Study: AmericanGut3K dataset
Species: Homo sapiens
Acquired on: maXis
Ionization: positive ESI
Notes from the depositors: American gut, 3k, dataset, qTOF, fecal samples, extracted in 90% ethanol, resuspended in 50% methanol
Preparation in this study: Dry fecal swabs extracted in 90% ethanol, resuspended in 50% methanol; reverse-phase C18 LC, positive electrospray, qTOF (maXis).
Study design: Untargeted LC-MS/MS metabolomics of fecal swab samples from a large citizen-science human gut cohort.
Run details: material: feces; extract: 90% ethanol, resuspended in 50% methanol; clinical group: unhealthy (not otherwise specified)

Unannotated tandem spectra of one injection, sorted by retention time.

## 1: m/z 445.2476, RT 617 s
137.132 30
203.185 39
300.311 40
372.238 40
399.157 27
399.231 77
400.237 76
400.389 31
438.079 24
442.979 33
443.156 34
443.308 100

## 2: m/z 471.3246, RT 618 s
83.085 5
187.022 5
247.188 4
251.051 4
291.116 4
424.329 5
425.344 5
426.249 5
431.397 7
468.552 4
469.327 9
471.328 100

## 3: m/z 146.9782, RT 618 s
123.964 100
124.156 5
133.953 14
146.980 36

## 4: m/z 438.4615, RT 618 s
98.984 100
116.994 5
178.172 9
188.022 6
239.140 5
290.182 5
425.319 5
436.189 5
436.528 9
438.467 14

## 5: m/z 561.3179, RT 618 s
226.950 6
245.231 4
283.263 4
299.315 6
310.316 13
354.974 5
374.202 8
457.277 7
458.298 5
515.329 22
559.384 74
559.458 5
559.517 36
561.319 100

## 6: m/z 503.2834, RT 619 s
194.999 4
337.223 7
350.013 6
383.173 6
399.235 12
418.985 4
443.147 5
457.278 19
459.023 4
463.937 12
500.433 4
501.332 5
501.364 8
503.284 100

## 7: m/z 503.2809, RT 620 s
193.118 6
266.931 6
399.224 11
400.233 8
411.271 6
447.285 6
457.278 16
472.796 7
485.357 7
487.303 12
501.326 16
501.415 5
501.501 7
503.277 100

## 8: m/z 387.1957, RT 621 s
261.007 7
311.168 10
341.965 5
358.259 7
371.232 6
385.210 7
385.257 18
385.291 5
387.198 100

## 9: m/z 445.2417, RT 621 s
111.985 9
142.049 9
174.094 7
341.190 7
352.678 17
353.176 7
381.707 7
399.235 20
413.219 8
442.967 8
443.260 16
443.286 16
443.329 13
445.245 100

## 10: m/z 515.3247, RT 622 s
84.044 54
133.084 52
139.075 58
260.319 37
326.811 38
373.193 37
427.266 37
443.218 40
450.978 71
465.319 50
471.810 38
512.104 40
513.436 40
513.504 100

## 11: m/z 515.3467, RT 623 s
84.081 38
211.257 42
247.209 56
256.257 48
309.186 32
346.164 27
401.005 32
411.263 45
414.211 47
440.240 29
465.828 38
507.795 33
513.242 33
513.331 100

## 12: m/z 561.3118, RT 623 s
124.089 8
163.095 5
230.162 10
263.924 6
310.303 8
311.181 9
456.343 5
515.266 9
515.325 21
558.364 8
558.683 11
559.382 100
559.483 10
559.526 16

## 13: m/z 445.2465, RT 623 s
93.069 28
154.098 26
197.133 25
283.149 26
285.164 45
311.303 27
341.190 80
371.201 26
429.288 28
436.171 34
443.041 28
443.233 32
443.254 48
443.304 100

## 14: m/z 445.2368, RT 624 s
137.096 12
153.002 13
176.986 12
193.035 14
279.042 14
285.203 12
341.189 17
399.233 100
411.371 15
443.281 14
443.335 56
443.405 11

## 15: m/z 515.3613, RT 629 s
98.985 51
121.963 56
134.095 64
138.053 82
158.951 47
185.210 64
201.034 47
256.266 71
283.262 58
302.959 47
356.908 62
469.318 100
473.284 51
513.400 78

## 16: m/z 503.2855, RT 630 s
93.070 6
165.089 7
176.970 5
188.072 8
225.220 5
357.172 5
368.179 5
437.212 7
443.324 6
457.270 16
495.825 7
500.358 7
501.335 5
503.281 100

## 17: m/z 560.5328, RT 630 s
155.070 37
229.002 40
233.169 36
271.086 46
352.827 31
420.913 59
479.326 31
515.318 100
557.366 36
557.394 46
557.583 34
558.407 33
558.438 41
558.504 40

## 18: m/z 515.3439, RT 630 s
115.963 4
134.976 5
195.003 4
238.140 4
284.270 4
293.296 5
370.350 5
383.255 5
472.340 6
495.329 5
512.492 7
513.387 6
515.351 100
